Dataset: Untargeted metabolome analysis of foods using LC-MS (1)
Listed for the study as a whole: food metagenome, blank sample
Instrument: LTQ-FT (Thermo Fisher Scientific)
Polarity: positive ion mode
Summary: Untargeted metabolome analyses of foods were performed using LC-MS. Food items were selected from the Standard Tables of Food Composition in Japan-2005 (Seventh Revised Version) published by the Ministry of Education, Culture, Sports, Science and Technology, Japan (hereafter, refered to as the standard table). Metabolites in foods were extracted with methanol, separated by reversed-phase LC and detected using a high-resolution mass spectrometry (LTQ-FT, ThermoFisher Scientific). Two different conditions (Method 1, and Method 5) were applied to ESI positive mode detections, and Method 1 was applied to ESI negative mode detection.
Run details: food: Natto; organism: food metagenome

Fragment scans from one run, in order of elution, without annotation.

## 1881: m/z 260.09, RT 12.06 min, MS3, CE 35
251.310 22
246.956 3
242.042 100
216.190 8
115.049 7

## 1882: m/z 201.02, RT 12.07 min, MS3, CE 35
183.994 28
182.938 100
172.949 13
155.996 3
155.011 48
89.875 43

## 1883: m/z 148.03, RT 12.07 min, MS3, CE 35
129.967 100
101.971 21

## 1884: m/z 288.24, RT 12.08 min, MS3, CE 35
271.259 100
270.246 30
253.159 15
229.213 17
228.141 8
175.065 49
158.094 7
157.051 8
156.036 11

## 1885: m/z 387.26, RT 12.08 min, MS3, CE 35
370.220 100
369.117 42
352.190 17
314.191 9
257.842 14
240.190 19
230.962 10
174.903 7
147.951 21
147.013 7

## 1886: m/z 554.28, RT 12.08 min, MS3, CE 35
537.349 100
536.288 66
519.270 11
443.350 12
426.239 56
425.576 14
408.328 14
398.266 9
315.254 9
297.110 29

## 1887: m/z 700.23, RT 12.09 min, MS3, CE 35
683.280 42
682.253 59
665.303 4
664.407 4
554.257 100
537.326 7
536.289 9
443.304 7
426.234 15
275.156 5

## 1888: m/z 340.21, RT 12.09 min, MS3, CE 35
323.137 100
322.146 23
306.148 25
305.168 14
264.151 10

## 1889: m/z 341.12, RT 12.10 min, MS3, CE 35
324.192 100
323.201 26
306.110 7
305.111 5
299.138 10
282.168 16
264.171 11
254.096 5
212.903 4
195.044 8

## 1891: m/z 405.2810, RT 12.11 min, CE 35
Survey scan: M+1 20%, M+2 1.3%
288.229 100

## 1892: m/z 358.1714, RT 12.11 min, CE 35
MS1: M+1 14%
341.146 53
340.221 100
324.301 7
323.147 4
244.094 29
212.005 5
147.032 9

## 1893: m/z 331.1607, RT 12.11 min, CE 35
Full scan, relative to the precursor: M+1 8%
322.007 16
314.231 36
313.188 52
296.136 25
279.140 5
244.176 59
185.018 89
156.974 28
146.963 100
130.006 26
